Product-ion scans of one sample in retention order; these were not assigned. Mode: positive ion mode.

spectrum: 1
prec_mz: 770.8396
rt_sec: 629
peak_list:
  - [226.9530, 1.00]
  - [498.9046, 0.25]
  - [566.8868, 0.24]
  - [158.9612, 0.19]
  - [441.2936, 0.18]
  - [362.9254, 0.15]
  - [430.9158, 0.15]
  - [224.1127, 0.14]
  - [157.1000, 0.13]
  - [382.1981, 0.12]
  - [413.2617, 0.12]
  - [634.8797, 0.12]
  - [120.0088, 0.11]
  - [214.1475, 0.11]
  - [428.2019, 0.11]
  - [507.2675, 0.11]
  - [582.8458, 0.11]
  - [499.9016, 0.10]

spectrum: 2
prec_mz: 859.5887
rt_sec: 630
peak_list:
  - [441.2961, 1.00]
  - [442.3022, 0.37]
  - [105.0693, 0.12]
  - [650.2965, 0.12]
  - [728.7773, 0.12]
  - [458.3121, 0.11]
  - [226.9537, 0.11]
  - [430.9048, 0.11]
  - [649.3038, 0.10]
  - [337.1599, 0.10]
  - [227.9522, 0.09]
  - [438.5049, 0.09]
  - [349.1315, 0.09]
  - [521.8942, 0.09]
  - [428.2104, 0.08]
  - [857.5409, 0.08]
  - [152.0574, 0.08]
  - [320.8856, 0.08]

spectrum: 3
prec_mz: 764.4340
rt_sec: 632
peak_list:
  - [358.2173, 1.00]
  - [359.2224, 0.22]
  - [226.9509, 0.13]
  - [105.0669, 0.10]
  - [360.2175, 0.07]
  - [274.1648, 0.06]
  - [761.3454, 0.05]
  - [352.8104, 0.05]
  - [302.3094, 0.05]
  - [361.2231, 0.04]
  - [547.3098, 0.04]
  - [660.4116, 0.04]
  - [91.0557, 0.04]
  - [431.9067, 0.04]
  - [145.1048, 0.04]
  - [117.0682, 0.04]
  - [147.0918, 0.04]
  - [148.1097, 0.04]

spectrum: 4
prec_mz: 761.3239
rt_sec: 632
peak_list:
  - [358.2191, 1.00]
  - [359.2242, 0.20]
  - [761.3297, 0.14]
  - [226.9470, 0.10]
  - [173.1291, 0.10]
  - [362.9304, 0.08]
  - [444.1816, 0.08]
  - [360.2329, 0.07]
  - [632.3663, 0.07]
  - [245.1354, 0.07]
  - [158.9690, 0.06]
  - [140.0496, 0.06]
  - [185.1378, 0.06]
  - [204.0863, 0.06]
  - [366.8381, 0.06]
  - [57.0167, 0.05]
  - [327.1679, 0.05]
  - [713.3694, 0.05]

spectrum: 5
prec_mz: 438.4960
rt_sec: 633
peak_list:
  - [438.5017, 1.00]
  - [371.1610, 0.15]
  - [372.1711, 0.13]
  - [398.2579, 0.09]
  - [337.4128, 0.09]
  - [218.0996, 0.08]
  - [240.8914, 0.07]
  - [245.0856, 0.06]
  - [141.0556, 0.06]
  - [257.9239, 0.06]
  - [362.9264, 0.06]
  - [288.9243, 0.05]
  - [315.1597, 0.05]
  - [379.3427, 0.05]
  - [399.2663, 0.05]

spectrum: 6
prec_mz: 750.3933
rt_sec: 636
peak_list:
  - [709.3804, 1.00]
  - [711.3816, 0.44]
  - [710.3856, 0.38]
  - [712.3820, 0.17]
  - [693.3533, 0.06]
  - [713.3875, 0.05]
  - [694.3605, 0.03]
  - [695.3467, 0.02]

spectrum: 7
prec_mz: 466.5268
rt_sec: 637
peak_list:
  - [238.9934, 1.00]
  - [232.8644, 0.76]
  - [224.1047, 0.75]
  - [451.8967, 0.73]
  - [167.0358, 0.68]
  - [301.1837, 0.65]
  - [372.0958, 0.65]
  - [451.4568, 0.63]
  - [463.3660, 0.63]
  - [243.2798, 0.62]
  - [279.8960, 0.62]
  - [463.2589, 0.62]
  - [397.1621, 0.60]
  - [270.3117, 0.57]

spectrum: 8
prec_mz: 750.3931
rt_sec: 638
peak_list:
  - [709.3810, 1.00]
  - [711.3805, 0.56]
  - [710.3843, 0.46]
  - [712.3818, 0.22]
  - [693.3504, 0.08]
  - [713.3893, 0.04]
  - [226.9541, 0.04]
  - [694.3546, 0.03]
  - [696.3715, 0.03]

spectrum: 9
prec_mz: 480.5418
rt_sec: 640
peak_list:
  - [441.2959, 1.00]
  - [442.2997, 0.32]
  - [411.7871, 0.23]
  - [443.2951, 0.17]
  - [141.9654, 0.16]
  - [445.7876, 0.14]
  - [162.9408, 0.13]
  - [146.0733, 0.12]
  - [301.1840, 0.12]
  - [365.2864, 0.12]
  - [374.2144, 0.12]
  - [226.9592, 0.12]
  - [281.1742, 0.12]
  - [442.7840, 0.12]
  - [256.2977, 0.12]
  - [362.9244, 0.12]
  - [393.7825, 0.11]
  - [279.9641, 0.11]

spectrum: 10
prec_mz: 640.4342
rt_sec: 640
peak_list:
  - [226.9537, 1.00]
  - [603.3696, 0.86]
  - [638.4572, 0.53]
  - [362.9308, 0.44]
  - [508.1335, 0.37]
  - [220.0800, 0.36]
  - [158.9691, 0.33]
  - [446.3336, 0.33]
  - [637.9715, 0.32]
  - [173.1508, 0.30]
  - [214.1523, 0.29]
  - [185.1386, 0.27]
  - [272.1866, 0.27]
  - [638.6974, 0.26]
  - [283.2690, 0.25]
  - [368.8857, 0.25]
  - [371.1673, 0.25]
  - [437.1719, 0.25]

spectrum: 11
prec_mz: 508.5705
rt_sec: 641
peak_list:
  - [441.2975, 1.00]
  - [226.9557, 0.51]
  - [256.2653, 0.22]
  - [442.3003, 0.21]
  - [116.1102, 0.14]
  - [262.8803, 0.14]
  - [324.1633, 0.14]
  - [266.0975, 0.13]
  - [371.1643, 0.13]
  - [439.1936, 0.13]
  - [284.2888, 0.13]
  - [311.1708, 0.13]
  - [441.1436, 0.13]
  - [441.8837, 0.13]
  - [219.1510, 0.12]
  - [283.2669, 0.12]
  - [353.9155, 0.12]
  - [250.8529, 0.12]

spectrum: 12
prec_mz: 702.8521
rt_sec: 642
peak_list:
  - [430.9111, 1.00]
  - [226.9508, 0.71]
  - [498.9056, 0.32]
  - [362.9285, 0.29]
  - [158.9648, 0.27]
  - [174.9333, 0.20]
  - [294.9361, 0.20]
  - [634.8763, 0.19]
  - [499.9076, 0.16]
  - [318.2031, 0.14]
  - [431.9264, 0.13]
  - [641.1519, 0.13]
  - [216.0858, 0.12]
  - [524.8265, 0.12]
  - [261.1598, 0.12]
  - [566.8899, 0.11]
  - [242.9258, 0.11]
  - [501.2389, 0.11]

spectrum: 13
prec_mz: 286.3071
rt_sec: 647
peak_list:
  - [286.3098, 1.00]
  - [284.2974, 0.19]
  - [258.2607, 0.08]
  - [138.0118, 0.08]
  - [243.8885, 0.07]
  - [206.1365, 0.07]
  - [284.3331, 0.07]
  - [202.9685, 0.06]
  - [232.9039, 0.06]
  - [243.1370, 0.06]
  - [266.2241, 0.06]
  - [268.2994, 0.05]
  - [257.2503, 0.05]

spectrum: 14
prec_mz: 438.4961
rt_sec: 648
peak_list:
  - [371.1624, 1.00]
  - [214.2517, 0.44]
  - [284.2953, 0.42]
  - [295.6859, 0.41]
  - [186.8863, 0.40]
  - [242.2840, 0.31]
  - [186.2231, 0.31]
  - [356.3077, 0.30]
  - [411.9276, 0.30]
  - [203.0306, 0.29]
  - [436.2270, 0.29]
  - [271.3267, 0.29]
  - [158.9639, 0.28]
  - [226.8777, 0.28]
  - [143.9210, 0.28]
  - [192.0914, 0.26]
  - [139.8508, 0.26]
  - [211.8442, 0.25]

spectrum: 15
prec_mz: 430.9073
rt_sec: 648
peak_list:
  - [226.9516, 1.00]
  - [158.9638, 0.24]
  - [320.8747, 0.12]
  - [429.3232, 0.12]
  - [368.3235, 0.07]
  - [428.3048, 0.07]
  - [184.8917, 0.06]
  - [56.9748, 0.06]
  - [393.3158, 0.06]
  - [361.2308, 0.06]
  - [160.9725, 0.06]
  - [149.0198, 0.05]
  - [428.4325, 0.05]
  - [255.1323, 0.05]
  - [427.2921, 0.05]
  - [90.9838, 0.05]
  - [388.1231, 0.05]
  - [428.3769, 0.05]

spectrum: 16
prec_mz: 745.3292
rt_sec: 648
peak_list:
  - [709.3829, 1.00]
  - [226.9528, 0.25]
  - [710.3813, 0.13]
  - [608.8833, 0.12]
  - [200.9505, 0.11]
  - [358.2149, 0.11]
  - [214.1504, 0.10]
  - [514.7715, 0.09]
  - [499.3958, 0.09]
  - [693.3376, 0.09]
  - [186.1416, 0.08]
  - [427.9095, 0.08]
  - [456.3067, 0.08]
  - [640.4313, 0.08]
  - [387.2219, 0.08]
  - [507.1643, 0.08]
  - [158.9647, 0.08]
  - [227.9642, 0.08]

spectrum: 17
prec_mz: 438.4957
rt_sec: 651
peak_list:
  - [438.5015, 1.00]
  - [371.1609, 0.04]
  - [284.2917, 0.02]
  - [242.2832, 0.02]
  - [226.9426, 0.01]
  - [315.1534, 0.01]
  - [409.6587, 0.01]
  - [407.3056, 0.01]
  - [372.1635, 0.01]
  - [314.7389, 0.01]
  - [271.0205, 0.01]
  - [189.0163, 0.01]
  - [333.0612, 0.01]
  - [385.3737, 0.01]
  - [249.8689, 0.01]
  - [391.3271, 0.01]
  - [293.0484, 0.01]
  - [340.3649, 0.01]

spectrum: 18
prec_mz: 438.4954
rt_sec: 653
peak_list:
  - [371.1563, 1.00]
  - [214.2533, 0.75]
  - [436.3254, 0.73]
  - [372.1713, 0.71]
  - [321.2235, 0.65]
  - [156.1308, 0.47]
  - [231.8534, 0.46]
  - [242.0419, 0.45]
  - [270.3120, 0.45]
  - [332.8624, 0.44]
  - [342.0680, 0.44]
  - [149.0244, 0.43]
  - [338.1774, 0.41]
  - [390.3289, 0.39]
  - [156.9874, 0.38]
  - [284.2918, 0.38]
  - [405.8942, 0.38]
  - [243.0958, 0.36]

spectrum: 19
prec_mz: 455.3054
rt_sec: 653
peak_list:
  - [455.3112, 1.00]
  - [453.7924, 0.06]
  - [452.5294, 0.06]
  - [353.8656, 0.06]
  - [173.0952, 0.06]
  - [192.0800, 0.06]
  - [320.0154, 0.06]
  - [249.9136, 0.06]
  - [452.3225, 0.05]
  - [230.0931, 0.05]
  - [452.8179, 0.05]
  - [174.9461, 0.05]
  - [244.0773, 0.05]
  - [329.1692, 0.05]
  - [388.8398, 0.05]
  - [396.6770, 0.05]
  - [283.3162, 0.04]
  - [321.8587, 0.04]

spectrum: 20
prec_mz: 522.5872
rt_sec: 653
peak_list:
  - [455.3132, 1.00]
  - [184.8899, 0.97]
  - [520.5745, 0.90]
  - [320.8637, 0.39]
  - [202.9593, 0.29]
  - [456.2249, 0.28]
  - [519.5588, 0.28]
  - [218.1467, 0.27]
  - [434.3757, 0.25]
  - [226.9535, 0.24]
  - [456.3227, 0.24]
  - [292.8654, 0.24]
  - [461.7806, 0.23]
  - [340.1493, 0.22]
  - [137.0591, 0.22]
  - [520.2622, 0.22]
  - [362.9191, 0.21]
  - [440.1770, 0.21]

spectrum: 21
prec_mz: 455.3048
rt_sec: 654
peak_list:
  - [452.5088, 1.00]
  - [453.2076, 0.98]
  - [412.2695, 0.82]
  - [199.1133, 0.79]
  - [226.9552, 0.70]
  - [320.8624, 0.68]
  - [252.8755, 0.63]
  - [349.3911, 0.63]
  - [225.9520, 0.61]
  - [249.9137, 0.60]
  - [395.8847, 0.58]
  - [397.0022, 0.58]
  - [453.2895, 0.56]
  - [216.9403, 0.54]
  - [453.5131, 0.54]
  - [329.1764, 0.51]
  - [171.1552, 0.50]
  - [55.0341, 0.49]

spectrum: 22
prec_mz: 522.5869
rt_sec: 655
peak_list:
  - [455.3170, 1.00]
  - [270.3149, 0.96]
  - [252.8743, 0.82]
  - [374.3861, 0.56]
  - [489.8169, 0.50]
  - [520.6470, 0.48]
  - [431.9402, 0.43]
  - [294.9398, 0.42]
  - [362.9321, 0.42]
  - [352.8444, 0.41]
  - [388.8560, 0.40]
  - [347.3555, 0.39]
  - [360.2398, 0.39]
  - [489.2752, 0.39]
  - [317.9361, 0.38]
  - [405.8461, 0.38]
  - [373.8587, 0.36]
  - [461.3318, 0.36]

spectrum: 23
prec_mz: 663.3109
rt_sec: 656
peak_list:
  - [459.1697, 1.00]
  - [661.4449, 0.32]
  - [460.1736, 0.28]
  - [548.2430, 0.22]
  - [158.9662, 0.21]
  - [226.9499, 0.19]
  - [461.1678, 0.17]
  - [362.9264, 0.14]
  - [184.8877, 0.14]
  - [355.1087, 0.13]
  - [462.1671, 0.12]
  - [252.8770, 0.11]
  - [549.2484, 0.11]
  - [524.8189, 0.09]
  - [394.8234, 0.08]
  - [660.5488, 0.08]
  - [253.8783, 0.08]
  - [456.8303, 0.08]

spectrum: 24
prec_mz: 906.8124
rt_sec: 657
peak_list:
  - [226.9511, 1.00]
  - [362.9276, 0.32]
  - [634.8826, 0.27]
  - [702.8605, 0.23]
  - [158.9688, 0.19]
  - [430.9171, 0.14]
  - [770.8536, 0.13]
  - [371.1730, 0.12]
  - [838.8353, 0.12]
  - [498.8916, 0.12]
  - [403.9590, 0.11]
  - [307.1031, 0.11]
  - [412.1885, 0.10]
  - [199.1297, 0.10]
  - [474.4387, 0.10]
  - [490.2960, 0.10]
  - [566.8829, 0.10]
  - [465.1988, 0.10]

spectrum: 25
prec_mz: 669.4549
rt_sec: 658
peak_list:
  - [362.9263, 1.00]
  - [226.9528, 0.97]
  - [158.9602, 0.56]
  - [459.1726, 0.51]
  - [430.9143, 0.41]
  - [403.3193, 0.34]
  - [634.8686, 0.34]
  - [549.2437, 0.31]
  - [667.3498, 0.30]
  - [504.3649, 0.27]
  - [330.2428, 0.26]
  - [217.1979, 0.25]
  - [432.9284, 0.25]
  - [235.1346, 0.25]
  - [531.1807, 0.24]
  - [92.0649, 0.24]
  - [214.1466, 0.24]
  - [303.1956, 0.24]

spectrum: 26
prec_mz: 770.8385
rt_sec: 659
peak_list:
  - [498.8991, 1.00]
  - [226.9510, 0.99]
  - [430.9126, 0.87]
  - [566.8891, 0.57]
  - [634.8760, 0.47]
  - [362.9229, 0.39]
  - [702.8660, 0.29]
  - [499.9093, 0.21]
  - [770.8387, 0.18]
  - [158.9630, 0.18]
  - [500.9051, 0.16]
  - [432.9153, 0.13]
  - [567.8909, 0.13]
  - [704.8578, 0.13]
  - [105.0730, 0.11]
  - [463.0082, 0.11]
  - [652.4769, 0.11]
  - [722.6266, 0.10]

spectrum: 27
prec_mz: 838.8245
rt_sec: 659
peak_list:
  - [226.9525, 1.00]
  - [158.9649, 0.44]
  - [566.8828, 0.37]
  - [294.9373, 0.18]
  - [430.9121, 0.18]
  - [362.9293, 0.17]
  - [294.9803, 0.16]
  - [455.3051, 0.15]
  - [702.8635, 0.15]
  - [634.8611, 0.14]
  - [455.3402, 0.12]
  - [158.9884, 0.12]
  - [380.9838, 0.12]
  - [208.1376, 0.11]
  - [409.2203, 0.11]
  - [322.2083, 0.11]
  - [488.2406, 0.11]
  - [516.1841, 0.11]

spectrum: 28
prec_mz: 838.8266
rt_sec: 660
peak_list:
  - [226.9514, 1.00]
  - [702.8640, 0.58]
  - [566.8851, 0.46]
  - [362.9242, 0.28]
  - [430.9153, 0.22]
  - [498.9010, 0.16]
  - [634.8727, 0.15]
  - [567.8943, 0.13]
  - [770.8491, 0.10]
  - [294.9348, 0.09]
  - [227.9538, 0.08]
  - [635.8787, 0.08]
  - [455.3010, 0.07]
  - [328.1698, 0.07]
  - [704.8754, 0.06]
  - [736.4515, 0.06]
  - [838.8312, 0.06]
  - [158.9649, 0.06]

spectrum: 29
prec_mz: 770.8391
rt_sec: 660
peak_list:
  - [226.9508, 1.00]
  - [158.9630, 0.43]
  - [498.8958, 0.39]
  - [430.9115, 0.37]
  - [362.9226, 0.30]
  - [566.8900, 0.26]
  - [634.8782, 0.24]
  - [702.8616, 0.21]
  - [242.9190, 0.14]
  - [464.1744, 0.13]
  - [567.8827, 0.12]
  - [142.9387, 0.11]
  - [431.9138, 0.11]
  - [501.9165, 0.10]
  - [170.1024, 0.10]
  - [221.1701, 0.08]
  - [502.9055, 0.08]
  - [326.1791, 0.08]

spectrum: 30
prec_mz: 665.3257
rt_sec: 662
peak_list:
  - [226.9519, 1.00]
  - [362.9315, 0.56]
  - [158.9621, 0.55]
  - [548.2397, 0.37]
  - [459.1740, 0.31]
  - [363.9253, 0.27]
  - [430.9120, 0.27]
  - [355.1165, 0.26]
  - [549.2516, 0.23]
  - [356.1141, 0.21]
  - [430.9863, 0.21]
  - [461.1763, 0.20]
  - [346.7297, 0.17]
  - [619.4282, 0.16]
  - [460.1788, 0.16]
  - [662.7471, 0.16]
  - [658.9976, 0.15]
  - [498.9690, 0.15]

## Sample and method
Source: Cyanobacteria
Instrument: maXis
Preparation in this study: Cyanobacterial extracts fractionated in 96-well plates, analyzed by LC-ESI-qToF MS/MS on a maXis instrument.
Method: LC-ESI-qToF MS/MS, maXis
Study: Cyanobacteria
Accession: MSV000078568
